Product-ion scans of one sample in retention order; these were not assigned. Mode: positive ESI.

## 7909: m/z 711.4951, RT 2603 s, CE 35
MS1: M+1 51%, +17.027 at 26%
317.2419;3
319.3357;4
360.4062;2
371.4152;2
427.2728;2
460.2933;2
465.7124;2
485.2928;2
497.5416;4
521.1630;2
563.3925;5
583.1735;5
599.5952;100
638.0248;3
692.6481;4
693.3351;2
694.0626;6
694.8339;8

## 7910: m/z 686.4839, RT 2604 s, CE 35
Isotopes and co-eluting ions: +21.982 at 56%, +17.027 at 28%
367.1667;6
416.3978;12
426.1011;18
518.5370;6
545.5405;6
570.6433;15
573.4865;11
574.5093;100
588.7005;13
594.1601;5
638.3203;11
644.4011;4
659.3687;23
668.5490;68

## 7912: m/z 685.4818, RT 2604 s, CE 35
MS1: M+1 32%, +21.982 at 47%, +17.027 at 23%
275.6982;17
333.1913;8
349.2743;9
351.2285;9
387.1068;8
429.3528;9
445.0925;12
448.8911;9
470.9774;15
473.4832;16
573.5110;100
587.3187;53
599.3898;18
605.5748;18
609.4242;11
626.3461;10
642.2461;21
657.3907;10

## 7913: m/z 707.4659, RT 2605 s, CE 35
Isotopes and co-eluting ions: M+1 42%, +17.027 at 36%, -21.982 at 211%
251.1132;2
325.3530;2
369.2933;3
429.5007;3
447.5380;4
464.0861;4
469.2061;7
521.5856;5
531.7177;3
539.6268;3
559.4871;4
573.1140;3
595.4368;100
609.3336;4
613.7408;7
627.5217;2
675.6218;2

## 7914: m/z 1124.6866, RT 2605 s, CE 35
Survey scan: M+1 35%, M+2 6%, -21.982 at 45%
863.5797;2
994.5920;7
995.6953;7
1037.6439;3
1038.6714;3
1065.6553;100
1066.6622;87
1095.5684;4
1096.7200;4
1105.6285;20
1106.6248;24

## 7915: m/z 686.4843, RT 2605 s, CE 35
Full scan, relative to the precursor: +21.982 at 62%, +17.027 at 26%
317.2548;18
318.3840;6
321.3269;7
380.2787;7
423.3483;9
474.5269;7
545.4141;5
567.1391;7
574.1204;100
574.7689;23
588.3464;39
594.5746;8
602.3958;9
627.5845;8
636.5322;11
637.1810;14
667.0737;9
668.6516;30

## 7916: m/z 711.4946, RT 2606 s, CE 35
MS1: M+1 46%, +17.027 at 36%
315.2747;2
581.2545;3
598.3705;11
599.6111;100
613.3030;5
696.6043;2

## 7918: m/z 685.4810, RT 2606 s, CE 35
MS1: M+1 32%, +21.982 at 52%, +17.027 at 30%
317.3831;37
393.2526;18
405.2167;40
517.4167;43
572.9020;18
573.5309;100
575.4318;21
587.3668;95
593.1213;37
621.7884;21
625.5278;28
627.0873;23
635.2541;28
653.2306;37
653.8925;29
654.5150;21
658.0424;27
667.6749;44

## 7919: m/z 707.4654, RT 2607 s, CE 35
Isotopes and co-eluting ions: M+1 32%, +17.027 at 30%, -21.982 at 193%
239.2796;3
263.0974;3
395.4869;3
418.9911;2
423.4943;2
447.5096;6
469.3800;3
509.2412;4
521.6070;4
539.5494;5
545.2783;2
553.6937;4
573.4368;3
595.4642;100
609.7181;2
613.6789;3
614.5842;3
689.3919;5

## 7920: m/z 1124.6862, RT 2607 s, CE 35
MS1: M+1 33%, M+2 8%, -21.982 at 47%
863.6096;3
994.5980;7
995.6432;7
1037.7712;4
1038.7646;3
1065.6841;81
1066.6355;100
1095.6080;2
1096.6206;4
1105.6317;19
1106.6536;25

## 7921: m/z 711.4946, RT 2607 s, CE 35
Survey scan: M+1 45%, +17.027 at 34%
317.1178;3
581.3578;3
598.9676;12
599.5860;100
613.6313;3
637.9908;3
693.0308;4

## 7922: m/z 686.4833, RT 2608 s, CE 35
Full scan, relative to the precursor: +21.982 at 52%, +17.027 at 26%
318.3831;20
358.3224;25
431.0114;17
465.4437;19
472.2294;21
475.3771;24
513.6981;16
573.4487;13
574.5998;100
588.6000;40
592.6236;11
604.8093;37
626.1351;20
629.6209;14
653.5887;15
659.4681;18
668.3004;33
669.9987;11

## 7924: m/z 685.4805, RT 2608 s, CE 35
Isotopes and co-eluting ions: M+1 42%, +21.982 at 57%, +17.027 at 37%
243.2453;21
256.9420;23
261.2186;43
305.3568;24
351.2010;25
384.4515;36
391.2220;22
441.3243;35
544.2849;26
573.2719;41
587.6238;41
594.2907;19
605.5893;24
623.0940;26
639.1142;27
642.3735;60
667.3596;100
671.3551;16

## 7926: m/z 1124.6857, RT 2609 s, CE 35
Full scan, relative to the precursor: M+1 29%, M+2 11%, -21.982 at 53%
863.4548;3
864.5955;2
994.5941;7
995.6493;6
1037.6907;3
1038.6707;4
1065.6477;79
1066.6322;100
1095.6472;3
1096.6649;3
1105.6515;19
1106.6625;23

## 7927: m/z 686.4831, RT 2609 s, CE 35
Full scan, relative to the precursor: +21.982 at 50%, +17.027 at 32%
195.0863;19
238.9065;47
262.1828;16
316.9415;35
318.3113;42
342.0970;35
406.4102;21
425.1165;26
430.1024;18
513.2360;18
574.4194;100
605.8072;20
625.8668;17
628.6392;19
645.2037;22
650.4487;26
652.2766;54
668.3531;88

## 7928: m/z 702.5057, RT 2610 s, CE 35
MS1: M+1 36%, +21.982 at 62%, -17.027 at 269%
195.0383;93
224.1948;42
391.3432;61
399.2687;37
474.2639;15
503.0627;86
590.4632;100
595.5906;92
604.3375;59
607.3956;43
623.5041;37
684.1615;27
685.5129;51

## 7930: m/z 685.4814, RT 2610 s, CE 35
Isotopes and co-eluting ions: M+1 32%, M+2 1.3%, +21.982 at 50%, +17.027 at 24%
199.2539;11
236.9933;8
301.2341;14
313.3800;9
319.0643;19
359.3614;12
373.1163;10
406.7147;20
407.3809;15
513.5649;9
534.5596;11
554.6482;24
573.4326;100
575.3731;17
587.2542;83
587.8566;9
605.6349;23
667.2890;20

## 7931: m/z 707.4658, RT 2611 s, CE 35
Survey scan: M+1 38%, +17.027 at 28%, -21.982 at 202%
469.3467;2
521.3204;3
573.5874;2
595.4415;100
613.4289;4

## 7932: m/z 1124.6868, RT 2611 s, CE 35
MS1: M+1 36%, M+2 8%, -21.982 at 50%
863.6682;2
994.6021;6
995.7205;7
1037.6528;4
1038.6904;3
1065.6812;100
1066.6306;95
1095.6135;3
1096.7368;3
1105.6901;22
1106.6530;23

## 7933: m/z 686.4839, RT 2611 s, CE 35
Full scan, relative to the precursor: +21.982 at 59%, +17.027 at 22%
305.2036;25
371.3874;28
388.4686;11
419.2859;12
430.1914;12
461.5363;24
543.3442;25
544.7077;18
545.5880;19
573.2783;31
574.4587;96
588.3761;34
594.2121;30
606.3693;29
631.0538;12
643.9827;15
668.3996;100
678.0269;21

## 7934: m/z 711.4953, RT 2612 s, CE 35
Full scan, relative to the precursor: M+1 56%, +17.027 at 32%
344.3016;3
397.2330;4
454.1462;2
469.8127;3
471.1072;3
479.2198;2
483.2324;2
523.5837;3
581.4227;2
595.4960;4
596.1127;2
599.3593;100
600.1034;2
613.5384;5
693.7340;3

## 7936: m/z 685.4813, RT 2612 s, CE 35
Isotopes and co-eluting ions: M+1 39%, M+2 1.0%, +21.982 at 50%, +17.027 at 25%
313.2249;22
333.0247;43
374.1340;21
415.4719;54
425.2265;10
430.4376;8
443.0584;14
471.4656;13
499.8750;10
531.4992;14
573.5948;100
587.4237;70
591.7226;22
601.3286;8
605.4845;65
627.3738;18
629.3433;15
667.0213;26

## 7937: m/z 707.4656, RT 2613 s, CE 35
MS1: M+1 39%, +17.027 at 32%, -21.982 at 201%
367.1879;3
451.3032;4
521.4772;4
595.5164;100
609.3900;8
613.5607;10

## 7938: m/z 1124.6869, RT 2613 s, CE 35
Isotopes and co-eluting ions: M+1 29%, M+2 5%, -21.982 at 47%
863.5034;2
994.6007;8
995.6345;7
1037.6405;4
1038.7139;4
1065.6823;100
1066.6360;92
1095.6581;3
1096.6382;3
1105.6621;23
1106.6907;24

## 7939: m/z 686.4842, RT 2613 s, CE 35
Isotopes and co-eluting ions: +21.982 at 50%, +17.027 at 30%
314.3904;6
318.3014;34
351.2750;5
372.9888;25
455.2595;4
504.7554;15
525.1916;12
527.5112;33
545.6496;5
554.2694;11
561.8300;18
570.7966;13
574.3679;100
594.2516;50
621.7481;29
626.4168;68
668.3473;20

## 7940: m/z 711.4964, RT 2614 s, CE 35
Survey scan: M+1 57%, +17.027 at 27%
317.3254;4
373.1301;5
398.2366;4
453.7107;5
525.2339;5
541.5898;14
545.6260;7
549.3052;8
563.3405;5
570.3076;4
577.4539;4
599.0616;100
599.6921;69
613.3764;32
651.4307;7
675.7935;8
693.5134;11
694.6271;6

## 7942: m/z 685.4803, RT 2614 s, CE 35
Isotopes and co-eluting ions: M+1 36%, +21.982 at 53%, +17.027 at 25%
279.3399;37
333.0501;16
334.9665;10
367.1287;13
401.2255;35
409.2018;39
433.2197;12
473.4147;11
497.3929;16
513.5765;34
572.8657;30
573.5106;53
587.4274;100
605.4992;16
639.6248;14
666.6313;25
667.6011;67
669.2708;15

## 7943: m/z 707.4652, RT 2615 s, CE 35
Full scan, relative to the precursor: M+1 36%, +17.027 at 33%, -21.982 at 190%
399.1866;3
447.2551;2
451.1293;3
521.7520;3
539.3585;2
559.5422;3
573.4753;5
577.6423;4
595.3985;100
609.3904;6
613.6227;6
689.7705;2

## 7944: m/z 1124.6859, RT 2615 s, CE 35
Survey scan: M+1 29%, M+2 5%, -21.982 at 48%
864.5464;2
994.5872;6
995.6033;7
1037.7009;3
1038.6870;3
1065.6189;88
1066.6133;100
1095.6040;3
1096.7720;3
1105.6746;20
1106.6562;24

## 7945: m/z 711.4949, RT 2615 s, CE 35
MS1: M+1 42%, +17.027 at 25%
525.6430;2
569.3336;3
599.5150;100
613.3813;3
693.5706;2

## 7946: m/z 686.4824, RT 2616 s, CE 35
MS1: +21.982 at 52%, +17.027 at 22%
244.3036;15
278.2952;17
288.0113;14
299.0735;13
315.2913;17
327.3980;16
356.0273;9
386.0567;11
427.2957;14
442.6562;10
499.5870;11
536.4360;14
570.4139;15
574.5801;100
588.4866;36
594.2806;19
626.3557;10
668.2628;47

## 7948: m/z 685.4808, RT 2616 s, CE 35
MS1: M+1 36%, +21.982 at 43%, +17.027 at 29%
243.2734;15
291.0843;6
325.0687;4
335.1454;17
383.4711;7
407.1973;13
425.4307;15
429.3320;5
485.2548;14
517.7731;10
571.3149;13
573.3901;100
587.5520;25
591.3268;12
627.5987;9
657.2261;9
667.3323;9
668.4067;11

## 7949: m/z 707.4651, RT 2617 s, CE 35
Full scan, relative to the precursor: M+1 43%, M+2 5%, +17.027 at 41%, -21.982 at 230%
331.6651;2
391.3359;2
401.0776;3
429.1261;4
469.2211;4
503.7286;3
535.7116;3
539.5063;7
595.3952;100
596.0208;2
609.3066;3
613.5870;6
627.3219;2
689.6048;3

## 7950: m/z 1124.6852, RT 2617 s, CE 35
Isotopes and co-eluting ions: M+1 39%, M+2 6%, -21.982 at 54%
863.4629;2
994.6018;6
995.6934;7
1037.5757;3
1038.6628;4
1065.6252;93
1066.5999;100
1095.6536;3
1096.6334;4
1105.6924;21
1106.6853;23

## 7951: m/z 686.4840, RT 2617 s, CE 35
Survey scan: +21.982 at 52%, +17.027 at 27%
317.3820;12
331.2755;22
367.1736;28
414.9283;12
424.1940;26
540.9708;29
574.4214;100
583.4731;13
588.4968;71
594.0059;18
599.4368;33
608.1667;16
609.3124;31
614.6034;20
642.1013;20
650.4067;24
668.2684;69
677.8207;22

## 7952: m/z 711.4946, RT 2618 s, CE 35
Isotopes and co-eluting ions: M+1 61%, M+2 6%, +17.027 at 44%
408.4590;2
448.2891;5
459.8797;7
466.5044;3
474.4935;4
567.0987;2
569.4861;2
585.2708;3
594.7147;2
597.6319;3
599.4424;100
600.1656;2
613.3766;10
646.9055;3
676.2490;5
693.5085;5

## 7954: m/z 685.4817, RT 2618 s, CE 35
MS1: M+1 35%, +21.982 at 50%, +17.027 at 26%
245.0974;11
341.3884;13
367.1150;33
407.2089;12
475.1570;18
481.5097;20
523.2247;7
573.5627;100
583.3550;71
587.5061;25
605.7368;11
609.1359;30
614.5319;11
626.2799;16
629.3362;10
639.5342;9
649.6619;16
666.8640;9

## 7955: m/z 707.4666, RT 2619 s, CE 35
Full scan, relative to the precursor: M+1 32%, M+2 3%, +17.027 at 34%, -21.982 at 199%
539.5490;2
595.5192;100
613.5311;7

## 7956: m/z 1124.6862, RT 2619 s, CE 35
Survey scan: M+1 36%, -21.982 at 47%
863.5249;2
994.5802;7
995.6276;7
1037.6279;3
1038.6450;3
1065.6672;100
1066.6420;99
1095.6592;3
1096.7087;5
1105.6632;22
1106.6892;26

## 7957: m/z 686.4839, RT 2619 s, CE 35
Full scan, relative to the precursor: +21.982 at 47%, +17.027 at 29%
310.1355;11
328.0483;12
419.4423;29
447.2626;16
464.6737;19
492.1449;13
512.4236;8
518.4118;8
539.3936;14
574.4135;100
588.3492;18
599.2191;31
606.3958;12
626.5434;17
643.6501;33
644.5934;28
668.1656;73
672.9750;49

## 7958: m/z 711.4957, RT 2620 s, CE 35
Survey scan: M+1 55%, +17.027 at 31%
356.2185;4
423.4922;9
431.3196;3
455.3591;5
487.4832;9
497.7589;5
580.3073;2
581.8425;12
587.3326;3
597.3663;4
598.7009;21
599.5961;100
631.3788;17
693.4436;6

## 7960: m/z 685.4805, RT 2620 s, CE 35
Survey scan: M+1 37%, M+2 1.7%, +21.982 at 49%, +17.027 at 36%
299.1493;14
317.3505;16
329.2667;20
407.2205;53
423.6987;45
425.2091;21
517.4220;43
527.5463;31
572.8876;17
573.5412;100
587.3480;92
593.5419;22
605.4141;62
609.3974;20
611.6797;17
629.3497;39
640.5367;25
667.6154;41

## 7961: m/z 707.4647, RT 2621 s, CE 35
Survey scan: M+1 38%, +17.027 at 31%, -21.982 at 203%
301.1799;4
411.3804;3
429.2476;5
447.3560;4
461.4917;3
498.9072;3
499.6859;4
525.3555;3
554.5577;3
577.6284;6
595.4692;100
609.3470;7
613.6684;8
627.6476;4
639.3419;3
670.3244;5
675.3997;5
689.7206;3

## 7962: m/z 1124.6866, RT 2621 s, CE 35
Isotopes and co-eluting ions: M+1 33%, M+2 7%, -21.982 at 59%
994.5970;6
995.6787;6
1037.6804;4
1038.6488;4
1065.6963;81
1066.6459;100
1096.7412;3
1105.6344;16
1106.6450;26

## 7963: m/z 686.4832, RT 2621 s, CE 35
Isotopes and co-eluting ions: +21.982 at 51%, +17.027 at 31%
223.2586;12
318.3636;15
350.8093;9
405.2861;27
407.1510;26
428.9423;16
475.4493;42
492.3803;12
514.3309;32
574.4649;100
588.5663;77
594.4190;29
602.4046;12
626.2508;22
655.5732;21
657.1097;16
668.2426;19
669.6893;10

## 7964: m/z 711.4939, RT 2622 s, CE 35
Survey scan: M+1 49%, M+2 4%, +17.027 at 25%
227.0666;4
264.2530;9
341.3064;7
399.0859;9
431.2258;4
448.2646;2
455.3442;3
458.4778;3
521.5095;9
529.5307;7
563.8995;8
597.4598;8
598.9869;13
599.7017;100
613.1945;12
693.4568;5

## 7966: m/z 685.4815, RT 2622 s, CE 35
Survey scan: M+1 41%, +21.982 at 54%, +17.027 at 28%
212.2241;8
313.3269;10
317.2737;25
351.4340;10
373.0145;24
387.1687;6
407.1047;3
428.2241;9
499.7476;10
573.4380;100
587.4288;27
605.5527;7
630.3005;6
632.3714;6
642.6740;3
666.5309;11
667.6149;17
668.4623;8

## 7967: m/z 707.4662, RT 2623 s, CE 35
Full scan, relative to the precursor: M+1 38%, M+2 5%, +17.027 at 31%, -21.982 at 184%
521.5134;3
539.4672;3
595.5063;100
613.4987;4
689.3751;3

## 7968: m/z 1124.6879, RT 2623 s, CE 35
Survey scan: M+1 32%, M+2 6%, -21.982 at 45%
994.6472;5
995.6953;7
1038.7112;5
1065.6107;56
1066.6184;100
1095.5774;2
1096.7085;5
1105.6571;10
1106.6277;24

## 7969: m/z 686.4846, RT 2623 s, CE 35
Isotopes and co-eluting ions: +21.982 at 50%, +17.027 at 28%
279.9232;12
317.3201;76
318.2980;31
343.0500;14
490.2891;16
510.4447;10
545.5457;30
566.7821;49
573.3078;30
574.6120;100
588.2427;55
603.4285;10
606.4736;44
618.5328;12
626.3711;14
642.3109;15
653.8504;24
668.3486;87

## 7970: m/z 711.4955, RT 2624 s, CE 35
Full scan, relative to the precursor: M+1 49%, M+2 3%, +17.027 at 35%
262.1307;3
299.1597;5
300.9610;6
461.4194;6
469.2149;3
473.0397;5
487.3259;6
520.8178;9
581.4524;24
599.3549;100
613.4011;16
621.4133;4
639.4423;3
662.7505;3
665.7615;15
679.5898;7
693.2258;15
693.8360;5

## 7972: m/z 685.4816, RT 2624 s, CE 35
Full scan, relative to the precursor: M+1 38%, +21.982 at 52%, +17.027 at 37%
205.1694;14
301.1158;22
306.2727;15
325.2383;22
336.3177;17
366.9572;20
406.9418;14
428.3785;13
447.1921;27
472.4028;31
540.3078;13
569.5386;28
573.4980;69
580.5912;21
587.4865;100
588.1596;31
649.7394;17
667.5594;22

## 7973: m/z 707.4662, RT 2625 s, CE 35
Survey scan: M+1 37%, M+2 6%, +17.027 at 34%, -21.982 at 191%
313.2501;2
329.2131;3
360.9545;2
369.3956;2
379.7572;2
415.3614;2
451.5060;2
503.4419;3
521.3317;8
531.4213;2
537.5751;2
539.1674;6
572.0679;4
595.4560;100
613.6088;2
675.3283;4
689.6797;4

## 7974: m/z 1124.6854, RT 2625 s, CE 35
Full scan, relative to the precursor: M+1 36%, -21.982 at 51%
864.4338;2
994.6532;7
995.6713;6
1037.6313;3
1038.7732;4
1065.6208;89
1066.6193;100
1095.6333;3
1096.6952;4
1105.6936;21
1106.6311;25

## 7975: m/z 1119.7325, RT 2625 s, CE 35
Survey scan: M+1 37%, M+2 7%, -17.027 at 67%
444.1193;19
521.5132;17
652.5083;15
666.2994;31
725.2982;14
734.6035;29
748.4702;21
752.3722;16
816.3157;20
948.7148;22
962.6802;57
981.3516;35
1008.6246;100
1075.7166;91
1076.9398;41
1091.5471;61
1092.4492;25
1101.9883;22

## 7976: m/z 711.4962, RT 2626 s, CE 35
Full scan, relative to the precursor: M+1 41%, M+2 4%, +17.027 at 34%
293.0300;3
363.0241;5
377.2618;7
381.3443;4
431.2937;5
570.5346;5
576.3782;6
581.7363;4
595.3823;5
598.1058;6
599.4996;100
613.5450;11
674.9037;3
693.1929;5

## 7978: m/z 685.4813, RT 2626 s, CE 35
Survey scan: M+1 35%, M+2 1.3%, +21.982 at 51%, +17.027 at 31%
317.2056;52
391.3364;8
429.0938;11
437.2521;7
449.2724;8
468.5128;21
475.3158;7
497.5395;16
503.5526;29
513.1981;19
551.1970;11
556.3732;19
573.3996;100
583.7663;17
587.6151;52
605.6314;23
613.6999;66
667.3331;31

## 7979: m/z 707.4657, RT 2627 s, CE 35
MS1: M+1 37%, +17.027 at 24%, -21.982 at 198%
240.0967;3
411.4482;2
447.3328;2
451.2874;3
485.1513;3
503.5858;3
509.2470;3
521.5722;3
537.3953;3
573.4328;3
595.4970;100
609.5732;6
613.6435;8
651.9930;3
689.6116;3

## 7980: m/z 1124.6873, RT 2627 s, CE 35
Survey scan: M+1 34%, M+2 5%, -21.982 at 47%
864.5884;2
994.5592;6
995.5222;7
1038.7191;3
1065.6267;61
1066.6158;100
1095.6492;2
1096.6672;4
1105.7183;15
1106.6592;25

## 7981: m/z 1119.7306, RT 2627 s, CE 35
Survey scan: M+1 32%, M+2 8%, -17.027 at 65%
555.9836;11
602.8566;39
734.5621;16
768.3382;13
799.6711;12
820.5980;12
876.5677;41
877.7169;22
897.9897;21
910.5599;18
915.7444;9
962.8364;12
976.5543;13
995.7522;25
1008.6763;15
1089.7664;14
1091.8528;100
1093.1625;20

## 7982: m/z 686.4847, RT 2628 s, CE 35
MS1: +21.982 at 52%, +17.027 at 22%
332.2202;7
429.1336;21
430.3975;35
444.4934;14
472.3097;16
475.2673;8
517.9766;11
572.7956;9
574.3669;100
588.4131;59
597.4324;14
606.6199;18
615.3538;20
626.3935;45
629.5086;37
636.3017;27
641.1797;5
668.7739;15

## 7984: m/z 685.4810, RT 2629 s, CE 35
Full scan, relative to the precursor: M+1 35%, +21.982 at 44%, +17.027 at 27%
195.2409;7
348.1633;17
351.1921;15
365.3423;7
367.3386;31
403.9075;5
405.0906;8
425.1714;22
462.7270;10
487.5519;13
522.8478;30
573.2968;100
587.3824;51
589.2817;32
599.4327;12
627.4899;31
628.5676;20
667.4514;47

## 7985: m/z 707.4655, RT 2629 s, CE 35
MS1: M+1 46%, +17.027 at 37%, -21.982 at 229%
447.3716;5
469.1313;2
503.3322;3
521.5776;6
539.4682;4
577.5654;2
595.4843;100
613.5403;6
627.3937;3
679.3143;2
690.7908;3

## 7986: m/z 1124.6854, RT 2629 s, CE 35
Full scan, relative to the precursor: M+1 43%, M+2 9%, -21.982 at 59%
864.5267;2
994.5288;6
995.6211;7
1037.6301;3
1038.6436;4
1065.6399;68
1066.6284;100
1095.7067;3
1096.7600;4
1105.6755;16
1106.6729;24

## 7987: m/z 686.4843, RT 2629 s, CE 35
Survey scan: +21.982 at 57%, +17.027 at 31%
313.3801;14
407.1581;26
431.3083;5
505.4952;7
518.3766;19
533.4130;13
573.6826;5
574.5383;100
588.5114;39
594.2362;11
627.6382;27
631.9881;7
639.7296;36
659.0942;30
667.2776;18
669.4578;14

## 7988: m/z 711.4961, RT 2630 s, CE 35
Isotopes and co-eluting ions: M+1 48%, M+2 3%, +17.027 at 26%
219.1252;4
317.3535;4
415.4417;4
420.2916;3
429.0246;4
469.3771;6
530.9540;14
570.4086;5
581.6023;6
598.8027;40
599.5373;100
600.3361;4
613.1145;6
613.8107;10
632.3174;4
652.4073;6
668.8514;4
693.6328;18

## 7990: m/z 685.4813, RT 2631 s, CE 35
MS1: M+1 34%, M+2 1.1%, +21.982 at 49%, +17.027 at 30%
243.1632;33
305.2831;11
317.1514;47
374.7632;22
401.4607;10
453.2967;11
569.3532;23
573.3445;100
587.3868;65
591.5580;29
605.5307;13
653.0737;14
657.0093;28
667.1822;43

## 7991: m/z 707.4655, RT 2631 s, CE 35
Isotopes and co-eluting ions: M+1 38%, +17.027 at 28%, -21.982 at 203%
343.1473;2
365.4077;3
425.2289;2
427.2697;5
441.5025;3
447.2258;3
469.2532;5
485.4948;3
513.1984;3
521.5297;9
545.2570;2
577.7396;5
589.2805;4
595.5017;100
613.5037;6
627.2924;4
689.3055;8
690.9367;3

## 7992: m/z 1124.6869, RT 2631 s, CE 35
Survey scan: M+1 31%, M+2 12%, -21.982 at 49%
863.5220;3
994.6077;8
995.6134;7
1037.6172;3
1038.6627;3
1062.7786;2
1065.6707;89
1066.6399;100
1095.5999;3
1096.7498;3
1105.6589;19
1106.6332;28

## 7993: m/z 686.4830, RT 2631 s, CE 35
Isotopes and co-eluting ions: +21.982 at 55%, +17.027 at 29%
261.0995;29
277.2964;37
293.1869;26
334.9411;39
459.4062;41
474.3675;21
477.5410;44
492.3308;46
567.5509;31
574.3089;100
588.3294;24
594.2970;33
599.4341;75
626.3222;96
630.3773;53
642.8903;55
654.7667;98
668.2776;69

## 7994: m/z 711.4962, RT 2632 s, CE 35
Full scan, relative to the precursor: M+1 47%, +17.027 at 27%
431.2031;3
473.2942;11
498.1171;6
507.7935;4
513.1396;3
563.6675;7
570.1316;5
581.8482;6
595.4728;3
598.5704;17
599.5422;100
613.5638;18
623.8012;15
631.5848;3
639.6822;3
647.1494;5
692.7403;4
693.4212;6

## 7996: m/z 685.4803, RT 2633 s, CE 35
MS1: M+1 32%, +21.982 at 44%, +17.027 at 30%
261.2536;36
274.3232;20
299.2617;35
313.3730;19
331.2385;27
375.3110;10
390.1818;15
425.3571;11
455.7341;10
474.5320;15
524.4197;27
571.5316;16
573.1952;91
587.4448;100
603.4385;29
605.5812;17
649.2468;25
653.2155;13

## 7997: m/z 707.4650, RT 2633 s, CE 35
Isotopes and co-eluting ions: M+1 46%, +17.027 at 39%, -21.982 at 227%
301.3040;3
303.2746;2
413.5002;2
447.5094;2
464.2237;3
467.4857;3
469.2487;3
521.3394;4
577.5141;3
595.5439;100
609.3822;6
613.7089;6
688.3978;3

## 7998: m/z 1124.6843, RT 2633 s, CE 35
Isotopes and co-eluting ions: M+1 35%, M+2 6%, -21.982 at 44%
863.4180;3
864.5809;2
994.5137;6
995.6110;7
1037.6770;4
1038.7484;4
1062.6956;2
1065.6530;91
1066.6481;100
1095.6365;3
1096.6058;4
1105.6556;20
1106.5986;24

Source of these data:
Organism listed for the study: Brassica oleracea var. capitata
Acquired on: LTQ-FT (Thermo Fisher Scientific)
Sample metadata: cultivar: Hatukoi; tissue: leaf; organism: Brassica oleracea var. capitata
Title: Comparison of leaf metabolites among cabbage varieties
